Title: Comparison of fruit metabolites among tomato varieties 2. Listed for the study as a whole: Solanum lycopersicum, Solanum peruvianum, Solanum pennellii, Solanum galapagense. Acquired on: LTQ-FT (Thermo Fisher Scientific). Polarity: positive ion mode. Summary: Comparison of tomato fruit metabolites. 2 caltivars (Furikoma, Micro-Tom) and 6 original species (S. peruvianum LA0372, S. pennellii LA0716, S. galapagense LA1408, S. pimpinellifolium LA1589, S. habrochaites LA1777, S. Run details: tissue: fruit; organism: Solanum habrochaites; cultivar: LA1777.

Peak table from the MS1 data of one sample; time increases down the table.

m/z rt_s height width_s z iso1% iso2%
611.273 2653 9.2e3 10 - - -
1124.647 2653 8.4e3 31 - - -
379.035 2654 1.7e4 20 - - -
860.538 2654 1.0e4 7 - - -
308.001 2657 2.4e4 44 - - -
759.512 2657 1.1e4 30 - - -
1495.769 2657 1.1e4 10 - - -
309.999 2658 2.2e4 21 - - -
736.478 2658 9.8e3 18 - - -
380.044 2660 1.2e4 30 - - -
317.197 2663 2.5e4 11 - - -
802.491 2663 1.9e4 10 - - -
724.415 2663 1.9e4 10 - - -
540.958 2663 9.3e3 23 - - -
854.531 2664 1.1e4 8 - - -
345.283 2664 1.0e4 14 - - -
737.481 2664 7.8e3 8 - - -
378.041 2668 5.1e4 18 - - -
266.233 2671 2.1e4 41 - - -
810.887 2674 9.5e3 10 - - -
1101.662 2674 8.6e3 24 - - -
779.574 2675 8.9e3 16 - - -
810.940 2675 8.5e3 20 - - -
1120.740 2675 7.1e3 7 - - -
378.020 2677 1.1e4 28 - - -
327.272 2678 1.5e4 16 - - -
309.999 2682 2.0e4 14 - - -
771.578 2682 1.2e4 10 - - -
540.622 2682 9.3e3 34 - - -
541.283 2684 3.6e4 47 - - -
1120.737 2684 1.1e4 6 - - -
249.206 2685 2.1e4 48 - - -
782.554 2685 1.1e4 18 - - -
786.587 2685 8.9e3 20 - - -
522.348 2687 6.9e3 15 - - -
1103.711 2689 1.0e4 30 - - -
327.272 2689 9.7e3 11 - - -
1102.665 2689 7.8e3 18 - - -
759.557 2691 6.1e4 7 - - -
522.358 2691 2.3e4 24 - - -
1118.687 2691 1.4e4 37 - - -
236.178 2691 7.4e3 17 - - -
378.040 2692 5.0e4 10 - - -
381.037 2695 2.7e4 20 - - -
818.417 2695 1.3e4 38 - - -
1124.648 2695 8.3e3 23 - - -
309.999 2696 2.6e4 19 - - -
540.605 2696 1.8e4 38 - - -
1132.748 2696 1.1e4 38 - - -
311.995 2698 9.6e3 9 - - -
818.919 2699 9.6e3 20 - - -
545.946 2699 8.3e3 14 - - -
836.543 2701 8.2e3 17 - - -
685.483 2702 1.0e4 27 - - -
753.559 2704 1.0e4 10 - - -
382.030 2707 1.8e4 40 - - -
470.358 2708 1.1e4 10 - - -
722.509 2708 1.1e4 10 - - -
308.001 2709 2.9e4 19 - - -
345.224 2709 1.5e4 10 - - -
810.939 2709 7.9e3 27 - - -
724.415 2711 5.7e4 9 1 33 -
540.939 2711 1.8e4 42 - - -
309.998 2712 2.1e4 7 - - -
345.229 2715 4.6e4 6 - - -
279.159 2715 2.9e4 12 - - -
327.272 2715 1.3e4 74 - - -
811.402 2715 1.2e4 52 - - -
695.467 2715 9.3e3 7 - - -
1070.860 2718 1.1e4 15 - - -
723.435 2720 5.1e4 10 1 32 -
785.489 2720 4.2e4 8 1 40 -
821.510 2720 4.1e4 11 1 51 -
309.998 2720 2.4e4 20 - - -
877.477 2720 1.8e4 8 - - -
609.313 2720 7.1e3 15 - - -
242.248 2721 5.3e4 12 - - -
1101.663 2721 8.9e3 28 - - -
759.557 2723 5.8e4 42 - - -
786.585 2723 1.0e4 17 - - -
283.275 2725 2.4e4 11 - - -
308.001 2726 3.0e4 21 - - -
757.543 2726 9.6e3 24 - - -
769.493 2731 2.2e4 8 - - -
707.439 2731 1.4e4 9 - - -
634.456 2731 1.3e4 13 - - -
787.506 2732 7.7e4 9 1 35 -
840.552 2732 5.0e4 9 1 54 -
382.030 2732 1.9e4 36 - - -
689.429 2732 1.8e4 7 - - -
787.485 2732 1.4e4 7 - - -
610.297 2732 1.3e4 40 - - -
810.438 2732 8.5e3 21 - - -
540.604 2733 1.1e4 15 - - -
758.618 2735 7.0e3 20 - - -
607.255 2735 6.9e3 12 - - -
308.001 2738 2.4e4 21 - - -
345.228 2738 2.2e4 9 - - -
266.233 2739 2.3e4 61 - - -
780.557 2739 1.1e4 23 - - -
